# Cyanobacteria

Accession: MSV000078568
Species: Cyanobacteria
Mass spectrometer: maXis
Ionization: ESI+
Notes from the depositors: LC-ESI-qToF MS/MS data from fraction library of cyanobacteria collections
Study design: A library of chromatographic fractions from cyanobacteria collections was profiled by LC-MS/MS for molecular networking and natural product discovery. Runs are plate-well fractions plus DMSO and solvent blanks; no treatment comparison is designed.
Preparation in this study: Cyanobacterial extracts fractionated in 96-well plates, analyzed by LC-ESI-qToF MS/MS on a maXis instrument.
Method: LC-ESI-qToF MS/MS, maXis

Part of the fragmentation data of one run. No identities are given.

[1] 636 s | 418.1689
418.167	803
286.035	202
270.020	170
268.028	270
222.097	116
173.117	98
172.116	999
149.023	197
127.148	120
116.052	113

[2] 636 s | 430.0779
428.253	122
427.310	123
362.929	136
311.292	109
297.016	100
293.143	95
279.116	88
228.953	91
226.951	999
158.966	325

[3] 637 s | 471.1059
432.070	511
431.078	326
430.077	749
304.909	315
291.889	540
289.895	999
281.894	290
279.900	574
261.891	408
228.908	349

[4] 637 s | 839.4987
839.491	845
702.860	135
583.245	219
566.888	394
471.100	154
441.294	472
430.914	519
362.918	139
226.949	999
158.965	152

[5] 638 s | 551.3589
551.353	999
493.562	96
473.672	116
443.301	98
442.299	120
441.292	151
327.228	100
275.239	102
195.097	95
117.091	102

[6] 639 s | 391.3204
391.319	999
389.712	176
389.175	207
389.111	173
323.033	176
243.946	163
234.201	166
220.007	193
184.884	271
149.020	190

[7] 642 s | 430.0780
427.363	78
427.284	72
397.217	87
386.841	75
362.913	122
311.293	124
294.934	100
227.959	158
226.950	999
158.964	111

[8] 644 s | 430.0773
428.349	129
428.311	137
427.307	183
346.769	92
246.924	80
227.957	132
226.950	999
158.963	251
149.024	111
135.125	90

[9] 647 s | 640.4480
640.442	999
638.668	43
638.471	51
637.955	40
629.446	47
504.924	36
265.965	42
241.188	34
226.950	60
214.152	35

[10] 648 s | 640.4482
640.440	999
638.469	71
629.453	61
573.396	72
412.276	64
311.290	75
283.269	59
253.064	59
226.952	111
213.096	58

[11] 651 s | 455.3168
455.314	999
453.211	57
419.255	40
413.268	40
412.268	211
318.011	28
265.169	23
251.076	23
245.074	36
244.079	69

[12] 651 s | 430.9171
429.321	442
414.923	75
362.923	71
294.190	76
227.080	85
226.951	999
158.963	173
157.994	95
149.025	143
90.979	76

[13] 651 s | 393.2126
393.208	999
331.139	85
327.012	93
224.093	110
223.101	138
222.097	497
178.888	98
158.965	85
149.023	136
129.990	93

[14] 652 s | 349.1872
349.183	999
347.225	41
347.166	63
347.125	48
302.235	52
297.909	57
243.027	45
218.166	53
215.029	61
160.133	58

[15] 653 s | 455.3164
455.315	999
453.300	36
453.230	30
453.199	22
413.272	72
412.265	200
301.987	21
287.216	21
246.078	22
244.080	60

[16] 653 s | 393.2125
393.209	999
391.321	82
391.259	85
391.199	100
390.298	87
224.095	141
223.099	199
222.096	618
162.136	75
154.966	75

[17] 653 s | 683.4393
683.434	999
681.368	120
681.298	134
680.444	142
680.272	128
582.922	150
474.388	231
460.365	122
226.950	165
105.069	118

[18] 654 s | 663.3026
663.299	999
505.266	255
505.173	180
504.271	384
504.175	244
503.266	696
503.172	309
428.262	310
343.139	375
183.019	318

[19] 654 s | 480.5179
480.515	999
441.297	289
314.078	98
312.083	483
280.095	97
279.095	91
278.095	143
268.097	167
266.095	196
256.265	228

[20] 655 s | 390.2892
308.960	73
252.876	88
224.092	251
223.103	248
222.100	999
173.130	86
166.036	80
156.138	103
141.962	85
118.065	136

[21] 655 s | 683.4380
683.432	999
543.008	102
479.803	107
446.335	117
430.396	102
236.151	159
177.112	107
168.900	104
161.132	169
119.083	192

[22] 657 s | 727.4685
727.459	999
685.507	108
622.132	137
592.820	194
320.864	139
314.237	114
312.268	102
301.219	104
252.877	142
226.956	343

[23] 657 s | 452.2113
448.262	141
427.886	136
414.274	167
413.271	282
412.266	999
409.282	146
385.203	149
300.001	141
254.069	212
244.078	374

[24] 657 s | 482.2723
480.547	999
480.271	493
441.299	429
314.079	298
312.084	804
280.091	217
278.098	332
266.094	502
261.885	147
256.268	269

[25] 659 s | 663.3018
663.296	999
505.268	204
505.164	135
504.268	238
503.269	461
503.172	174
362.929	176
343.143	151
226.950	160
183.018	190

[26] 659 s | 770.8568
634.876	240
566.889	131
524.821	152
498.899	284
431.926	123
430.916	330
362.921	244
340.123	121
226.953	999
158.964	261

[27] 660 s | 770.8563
566.888	288
498.904	173
474.399	97
430.918	411
362.929	197
315.113	113
226.951	999
158.964	277
152.158	99
122.096	95

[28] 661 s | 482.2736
482.267	465
480.549	900
480.512	770
480.271	413
441.298	480
314.081	431
312.083	999
280.098	371
278.096	641
266.096	417

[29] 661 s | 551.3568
551.350	999
549.346	102
548.408	160
530.366	99
493.555	90
481.263	179
464.526	140
380.225	90
292.159	105
287.156	92

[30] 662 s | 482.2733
480.547	848
480.273	344
441.300	205
314.081	517
313.086	239
312.084	999
280.095	349
278.095	540
266.094	219
228.240	150

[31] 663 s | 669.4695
669.464	999
667.406	440
667.296	178
666.296	432
362.928	310
345.136	141
226.952	355
158.960	108
110.044	108
84.946	104

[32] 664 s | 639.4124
639.407	999
637.460	108
637.392	116
569.309	112
553.291	84
527.862	99
438.498	82
415.262	99
283.262	144
201.046	86

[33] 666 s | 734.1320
734.128	180
665.298	177
663.305	198
468.110	204
467.110	797
460.322	227
459.325	999
430.916	371
226.951	639
219.174	559

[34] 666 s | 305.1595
305.156	999
303.182	47
303.142	121
303.106	47
293.078	55
235.015	62
172.980	59
147.092	62
144.999	59

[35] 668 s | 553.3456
551.826	142
551.625	94
551.357	477
550.628	81
499.279	105
498.279	578
497.278	999
442.218	75
441.210	80
226.949	109

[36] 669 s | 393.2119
393.210	999
391.217	72
365.227	75
362.183	72
322.244	114
251.167	79
248.788	70
226.946	158
199.010	72
134.099	183

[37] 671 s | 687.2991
685.433	50
684.575	47
683.437	46
420.276	104
419.280	328
418.277	999

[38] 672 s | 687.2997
687.296	150
685.447	140
685.296	330
684.440	75
421.280	83
420.277	120
419.282	288
418.277	999
321.256	101
161.134	107

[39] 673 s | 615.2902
615.286	221
613.341	999
612.390	128
611.933	161
609.425	109
545.325	109
451.289	111
327.192	106
249.225	106
135.027	124

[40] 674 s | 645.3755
645.369	999
489.232	93
457.264	160
456.253	99
414.209	98
362.928	56
302.132	67
301.122	271
226.954	152
172.112	64

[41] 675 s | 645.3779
645.372	999
643.416	49
643.359	54
489.233	50
458.262	37
457.259	59
456.255	79
303.141	27
301.122	97
226.952	50

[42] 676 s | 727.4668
727.458	999
725.638	126
725.408	163
724.507	174
685.427	122
663.293	126
593.825	128
558.392	150
456.840	167
243.120	122

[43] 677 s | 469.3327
469.329	999
467.103	65
466.532	77
301.995	63
300.000	68
265.963	214
256.069	55
254.071	369
226.951	93
200.953	73

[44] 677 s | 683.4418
683.436	999
681.444	71
474.377	213
437.165	90
419.342	74
419.283	69
418.277	596
321.248	71
236.144	147
148.112	74

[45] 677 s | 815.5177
815.509	999
812.505	106
811.524	104
591.485	150
515.900	122
243.948	117
226.952	196
172.110	130
165.137	113
104.109	113

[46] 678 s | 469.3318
469.329	999
467.538	78
467.268	81
466.228	69
301.999	77
299.996	98
267.116	70
265.963	177
254.072	278
226.953	72

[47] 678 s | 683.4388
683.431	999
474.383	108
446.341	162
419.275	125
418.273	141
399.238	96
275.126	93
248.136	95
236.147	115
137.133	112

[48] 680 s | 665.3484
665.342	304
663.420	255
663.290	153
601.389	199
429.261	270
428.256	999
362.929	186
226.950	350
158.962	160
119.085	158

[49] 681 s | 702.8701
698.970	146
619.479	107
566.887	135
498.891	200
432.911	103
431.908	100
430.911	230
362.927	149
226.951	999
158.963	333

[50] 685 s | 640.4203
640.414	999
638.304	132
591.309	138
569.320	182
465.481	130
428.213	138
371.157	279
362.925	138
311.284	232
226.953	201

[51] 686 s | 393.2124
393.209	999
391.265	73
391.196	107
389.170	60
368.826	57
325.096	60
226.951	193
179.989	54
172.112	64
158.965	110

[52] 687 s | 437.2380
437.235	999
435.219	100
434.268	111
371.220	163
371.177	217
320.861	106
235.146	115
184.892	117
149.017	113
141.162	113

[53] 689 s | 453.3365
453.332	999
451.212	94
450.319	72
450.253	79
413.260	116
320.873	73
313.067	72
276.174	73
187.036	623
146.101	81

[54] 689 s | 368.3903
368.388	999
342.226	36
312.327	150
302.180	48
184.891	38
157.097	42
131.163	39
130.158	99
120.967	39
115.107	39

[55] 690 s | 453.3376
453.334	999
451.368	16
451.218	16
188.041	56
187.037	303

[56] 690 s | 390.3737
390.370	999
373.224	35
363.286	32
349.130	32
326.106	32
320.858	36
265.970	31
252.887	33
223.136	35
184.891	47

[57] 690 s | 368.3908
368.388	999
313.373	23
313.328	107
312.323	146
257.266	21
256.263	47
200.200	27
184.890	32
145.148	22
130.160	81

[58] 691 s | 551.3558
551.354	999
549.580	112
511.313	118
481.256	267
464.531	146
455.029	110
282.320	138
184.141	124
122.097	335
53.912	122

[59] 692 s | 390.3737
390.371	999
388.257	69
350.811	72
292.118	70
252.880	146
188.982	85
177.107	70
149.026	60
121.861	78
95.067	69

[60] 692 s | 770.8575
767.524	141
634.873	262
566.890	194
498.904	631
430.915	307
368.885	132
362.925	430
228.955	121
226.952	999
158.964	353

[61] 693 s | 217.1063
217.105	999
215.138	92
215.117	59
215.097	83
200.919	57
179.112	72
174.111	60

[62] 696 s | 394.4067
394.404	999
350.179	78
287.719	78
226.953	192
215.976	90
213.986	77
159.064	100
130.162	157
121.008	77
117.962	88

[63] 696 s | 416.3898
416.386	999
414.333	79
414.256	77
413.252	113
384.707	71
371.254	79
349.183	82
330.715	76
274.035	88
158.964	80

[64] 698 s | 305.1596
305.157	999
303.138	58
303.105	103
301.865	57
285.240	76
239.934	71
239.035	53
237.091	57
160.122	64
135.060	58

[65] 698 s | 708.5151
708.508	915
664.450	872
663.454	954
552.332	233
551.328	821
496.269	558
495.261	999
474.376	372
439.201	351
226.953	239

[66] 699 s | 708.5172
708.512	671
664.456	218
663.452	543
607.390	204
552.332	176
551.329	463
496.268	246
495.266	999
440.207	83
439.203	284

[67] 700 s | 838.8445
771.485	173
702.865	316
566.890	321
498.905	206
430.913	293
294.935	169
226.950	999
174.078	262
173.078	755
158.961	246

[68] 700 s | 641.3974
641.394	313
639.675	117
639.403	999
639.326	126
577.362	104
474.202	172
473.208	146
429.212	115
427.216	412
226.952	285

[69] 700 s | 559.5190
559.518	999
557.486	106
556.803	81
556.425	81
488.121	74
421.924	73
243.968	74
226.948	77
216.922	194
158.965	162

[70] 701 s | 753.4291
711.369	78
686.435	457
685.435	999
525.915	58
424.262	96
355.735	62
226.952	98
197.042	57
158.964	92
94.064	75

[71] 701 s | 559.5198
559.516	999
557.318	80
556.827	95
511.893	86
469.323	86
362.925	84
286.916	78
226.953	88
158.966	95
129.985	76

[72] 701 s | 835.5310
702.864	107
566.887	111
498.899	96
430.913	125
226.952	522
175.125	83
174.081	169
173.078	999
171.066	98
158.963	81

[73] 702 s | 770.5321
770.523	304
634.878	246
498.904	331
441.261	351
430.910	239
362.928	208
227.956	152
226.952	713
109.083	142
108.081	999

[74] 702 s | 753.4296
687.440	96
686.437	402
685.435	999
685.355	56
663.476	56
597.631	61
495.261	62
419.740	85
226.955	112
94.063	152

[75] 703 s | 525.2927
525.286	999
523.595	195
522.596	690
493.261	93
457.324	77
268.299	82
266.282	73
253.881	77
252.873	166
184.887	90

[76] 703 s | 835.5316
702.860	140
685.434	96
634.879	105
566.891	165
430.912	108
362.923	109
226.951	594
174.083	182
173.078	999
158.964	108

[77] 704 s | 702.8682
663.453	849
607.387	263
566.885	270
551.333	508
498.902	174
495.266	763
439.198	174
430.914	852
226.953	999
158.963	311

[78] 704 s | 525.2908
525.288	999
523.602	510
522.596	805
456.312	157
414.793	97
270.317	95
216.928	105
200.211	97
184.889	155
108.082	97

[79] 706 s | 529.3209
527.552	118
527.406	114
527.288	155
526.556	120
526.282	276
525.285	133
458.974	118
366.127	155
362.926	131
226.950	999

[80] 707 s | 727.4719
727.462	70
687.440	102
686.438	447
685.436	999

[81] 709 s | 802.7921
799.479	183
566.893	162
530.839	152
498.902	545
430.911	508
362.926	487
294.938	164
226.954	999
158.963	220
122.094	280

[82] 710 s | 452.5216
452.519	999
450.253	117
428.994	130
412.151	95
256.297	92
253.210	108
244.034	97
226.949	92
187.040	218
141.129	117

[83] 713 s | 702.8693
700.602	119
566.880	139
537.918	142
498.904	293
431.911	160
430.915	680
362.927	354
294.936	156
226.951	999
158.965	499

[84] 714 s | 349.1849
349.182	999
347.170	126
308.264	55
287.165	47
281.003	49
218.173	66
185.824	74
178.992	55

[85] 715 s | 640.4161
638.406	999
571.331	844
569.315	820
567.306	654
473.203	927
439.217	701
362.929	761
226.950	927
215.093	666
200.955	642

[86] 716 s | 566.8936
566.893	135
564.602	181
431.925	118
430.916	459
362.925	742
294.938	212
265.961	173
226.951	999
158.963	387
150.105	101

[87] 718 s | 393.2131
393.210	999
390.249	59
351.037	75
349.171	66
337.204	62
239.978	52
226.950	96
158.964	142
153.060	86
149.022	91

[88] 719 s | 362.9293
361.272	69
361.138	247
227.950	80
227.267	66
226.951	999
172.110	78
165.842	92
158.964	553
158.017	67
129.990	88

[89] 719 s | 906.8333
903.567	216
635.877	138
634.875	213
575.267	121
566.888	161
498.904	132
430.919	222
362.928	326
226.951	999
158.965	172

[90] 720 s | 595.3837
595.381	999
593.481	125
593.323	91
592.603	85
526.282	104
525.287	179
492.539	121
362.924	104
226.951	115
204.176	82

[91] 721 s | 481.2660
481.262	999
479.240	88
442.302	76
441.289	104
365.186	78
336.185	92
281.898	80
254.284	128
226.948	80
203.912	81

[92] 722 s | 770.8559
634.885	414
566.887	418
500.907	174
498.897	423
469.932	163
430.918	242
363.935	158
362.929	628
226.951	999
158.961	497

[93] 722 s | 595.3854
595.380	999
593.605	150
551.606	163
457.423	131
456.857	133
430.913	178
311.294	144
252.873	155
226.949	290
158.957	163

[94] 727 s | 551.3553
551.357	999
549.392	540
503.222	119
482.256	152
345.200	158
294.217	117
283.317	158
282.313	125
254.286	196
226.948	146

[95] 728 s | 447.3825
447.382	999
445.796	63
424.910	52
408.264	63
243.937	49
236.908	55
226.953	145
198.178	47
167.066	63
158.963	61

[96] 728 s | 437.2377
437.236	999
435.286	68
399.239	80
353.132	71
320.864	70
243.114	73
232.997	76
222.046	67
184.883	71
158.966	73

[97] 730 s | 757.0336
757.023	999
755.447	376
754.684	164
753.758	138
671.526	184
430.913	227
401.942	186
265.976	169
257.100	230
226.953	442

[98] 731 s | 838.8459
836.601	121
702.868	223
634.877	194
566.885	202
498.899	121
430.912	270
362.927	295
265.960	139
226.951	999
158.962	218

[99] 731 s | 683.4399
683.433	999
681.438	107
663.451	116
634.895	96
613.346	182
570.910	91
411.895	98
357.269	95
236.150	100
226.950	195

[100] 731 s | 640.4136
640.413	999
637.958	228
570.317	523
565.464	224
522.616	216
401.942	205
311.298	338
302.190	224
226.950	264
139.074	212

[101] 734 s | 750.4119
750.405	97
747.841	108
747.519	117
746.845	130
712.388	261
711.377	638
710.380	415
709.383	999
683.443	145
226.953	145

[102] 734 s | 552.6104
550.628	999
550.583	687
482.266	711
481.253	416
356.145	424
282.312	544
274.193	464
255.288	559
197.972	384
73.889	416

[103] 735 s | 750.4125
750.410	79
747.854	85
746.844	62
713.387	77
712.381	320
711.382	771
710.383	700
709.381	999
693.349	49
226.952	91

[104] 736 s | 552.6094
552.614	999
550.623	446
521.289	279
492.545	240
481.260	236
282.316	261
265.964	373
254.278	249
200.953	253
158.964	292

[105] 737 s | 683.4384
683.434	999
619.482	72
613.340	90
527.258	70
430.910	90
401.949	68
236.146	67
226.950	225
158.962	79
122.096	109

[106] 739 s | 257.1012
257.099	999
255.192	49
233.048	49
229.136	75
217.112	49
189.051	63
187.053	56

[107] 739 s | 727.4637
727.458	999
725.464	105
724.745	117
702.884	116
686.437	326
685.437	517
592.805	124
362.923	126
243.937	140
201.074	117

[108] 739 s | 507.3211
507.324	999
505.525	197
504.832	105
504.510	161
504.290	99
458.794	103
437.236	169
159.976	101
127.034	103
125.065	109

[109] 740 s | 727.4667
727.461	999
687.434	116
686.481	127
686.440	203
685.440	308
657.362	95
362.925	108
333.166	90
252.874	126
226.950	230

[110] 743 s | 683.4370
683.432	999
681.391	116
681.023	64
459.230	67
429.377	82
362.928	80
269.007	87
265.951	63
226.950	74
149.109	65

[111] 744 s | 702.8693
634.881	78
566.887	183
498.907	203
431.920	126
430.916	999
362.928	280
345.164	159
294.939	218
226.952	598
158.963	157

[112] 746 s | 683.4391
683.432	999
681.413	107
681.374	85
680.447	89
320.859	87
226.952	242
173.080	297
158.968	149
122.103	85
116.867	100

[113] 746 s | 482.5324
482.529	999
479.228	104
464.506	132
441.297	104
414.826	129
283.317	129
255.294	109
254.285	189
254.144	107
175.954	142

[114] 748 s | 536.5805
536.576	999
534.557	47
533.570	26
533.324	30
401.930	29
336.923	27
284.294	59
265.960	69
259.125	32
226.952	47

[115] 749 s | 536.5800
536.578	999
534.349	66
494.525	49
296.296	46
284.294	194
265.964	178
228.968	55
227.120	49
226.953	64
157.097	46

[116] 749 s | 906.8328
770.857	175
702.865	284
634.875	327
566.893	153
498.898	180
430.920	148
362.927	467
294.938	180
226.951	999
158.967	161

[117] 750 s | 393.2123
393.211	999
361.223	91
347.296	103
323.141	76
264.198	80
256.973	76
226.953	86
190.993	68
158.970	80
149.018	83

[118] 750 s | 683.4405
683.437	999
614.324	139
613.351	152
362.928	150
263.119	86
236.151	88
226.951	178
209.074	95
201.131	92
197.973	84

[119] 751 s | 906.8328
904.566	94
903.576	117
770.855	133
702.865	134
634.876	155
566.900	185
430.912	105
362.925	213
226.954	999
158.962	141

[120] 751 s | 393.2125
393.213	999
391.265	67
348.393	71
335.268	60
256.965	60
227.986	55
226.949	113
207.094	72
167.039	82
158.964	89

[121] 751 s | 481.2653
481.265	999
479.534	100
464.515	143
441.302	129
411.216	106
294.134	94
287.320	108
254.281	204
226.261	114
199.091	100
